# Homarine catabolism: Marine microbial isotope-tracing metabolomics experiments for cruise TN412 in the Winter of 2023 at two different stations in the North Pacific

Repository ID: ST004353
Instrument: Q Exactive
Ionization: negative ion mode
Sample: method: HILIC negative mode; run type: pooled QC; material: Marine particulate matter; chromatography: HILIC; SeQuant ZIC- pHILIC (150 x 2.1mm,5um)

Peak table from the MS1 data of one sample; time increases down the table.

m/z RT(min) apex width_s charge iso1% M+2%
61.010 12.14 3.6e4 18 - - -
151.075 12.14 3.1e4 7 - - -
112.998 12.14 2.5e4 6 - - -
404.105 12.18 9.4e4 12 - - -
61.017 12.18 7.7e4 13 - - -
175.061 12.18 4.0e4 6 - - -
199.170 12.18 2.9e4 12 - - -
609.189 12.19 5.8e4 7 - - -
329.047 12.19 5.2e4 14 - - -
115.920 12.19 2.3e4 6 - - -
109.040 12.21 2.4e5 4 - - -
107.035 12.21 2.0e5 6 - - -
91.029 12.21 1.8e5 4 - - -
363.091 12.21 1.5e5 11 - - -
68.013 12.21 1.4e5 4 - - -
132.056 12.21 1.3e5 6 - - -
92.024 12.21 1.0e5 6 - - -
65.013 12.21 9.8e4 13 - - -
86.024 12.21 4.5e4 8 - - -
157.051 12.21 4.4e4 7 - - -
377.086 12.22 8.0e4 9 - - -
61.004 12.22 6.9e4 23 - - -
61.027 12.22 6.8e4 20 - - -
173.045 12.24 8.3e4 17 - - -
284.268 12.24 3.4e4 25 - - -
61.005 12.25 4.8e4 6 - - -
154.061 12.25 3.3e4 14 - - -
113.035 12.25 2.2e4 7 - - -
61.036 12.27 7.7e4 37 - - -
155.946 12.28 4.0e4 7 - - -
227.043 12.28 3.0e4 34 - - -
214.081 12.30 1.1e5 7 - - -
131.045 12.30 9.8e4 12 - - -
129.055 12.32 6.3e4 19 - - -
99.044 12.32 2.5e4 9 - - -
83.024 12.33 1.9e5 4 - - -
109.040 12.33 1.8e5 9 - - -
107.035 12.33 1.6e5 8 - - -
91.029 12.33 1.4e5 5 - - -
163.062 12.33 4.0e4 5 - - -
143.034 12.33 3.8e4 16 - - -
184.938 12.33 3.5e4 18 - - -
211.280 12.33 2.6e4 13 - - -
151.039 12.35 4.0e4 32 - - -
219.051 12.36 7.5e4 12 - - -
140.965 12.36 5.6e4 21 - - -
150.937 12.36 4.9e4 30 - - -
262.907 12.38 6.9e4 16 - - -
72.992 12.38 3.5e4 15 - - -
304.861 12.38 3.1e4 11 - - -
78.958 12.38 3.0e4 10 - - -
180.958 12.39 5.3e4 24 - - -
206.046 12.41 4.6e4 22 - - -
168.049 12.41 3.3e4 18 - - -
238.889 12.42 7.5e4 29 - - -
156.954 12.42 3.9e4 20 - - -
344.853 12.42 3.7e4 16 - - -
239.113 12.42 2.2e4 8 - - -
346.056 12.44 9.3e4 13 - - -
328.879 12.44 4.1e4 25 - - -
199.170 12.44 3.4e4 33 - - -
222.915 12.46 1.4e5 30 - - -
278.882 12.46 3.5e4 22 - - -
146.045 12.47 1.4e5 8 - - -
61.017 12.47 1.2e5 7 - - -
84.008 12.47 6.2e4 119 - - -
133.051 12.47 3.5e4 8 - - -
246.930 12.47 3.4e4 17 - - -
93.017 12.47 2.4e4 13 - - -
156.942 12.49 2.2e5 33 - - -
109.040 12.49 1.5e5 7 - - -
107.035 12.49 1.4e5 10 - - -
81.045 12.49 4.3e4 5 - - -
134.035 12.49 3.9e4 8 - - -
143.071 12.49 3.2e4 8 - - -
188.939 12.50 1.6e5 24 - - -
91.029 12.50 1.1e5 10 - - -
123.055 12.50 4.9e4 14 - - -
130.040 12.50 4.2e4 9 - - -
157.051 12.50 4.2e4 12 - - -
157.012 12.50 3.1e4 20 - - -
256.891 12.50 3.1e4 13 - - -
96.976 12.52 8.9e4 41 - - -
135.970 12.52 5.2e4 4 - - -
61.009 12.52 4.7e4 14 - - -
78.966 12.52 3.2e4 17 - - -
61.115 12.53 1.6e5 111 - - -
195.051 12.53 8.3e4 14 - - -
61.004 12.53 7.2e4 21 - - -
175.061 12.53 4.6e4 26 - - -
312.012 12.53 3.1e4 12 - - -
212.874 12.53 2.9e4 17 - - -
190.918 12.53 2.8e4 6 - - -
125.899 12.53 2.1e4 10 - - -
90.009 12.55 4.9e4 11 - - -
171.067 12.55 3.2e4 8 - - -
211.280 12.55 3.1e4 9 - - -
159.992 12.55 2.7e4 8 - - -
111.019 12.55 2.4e4 17 - - -
115.920 12.57 3.8e4 26 - - -
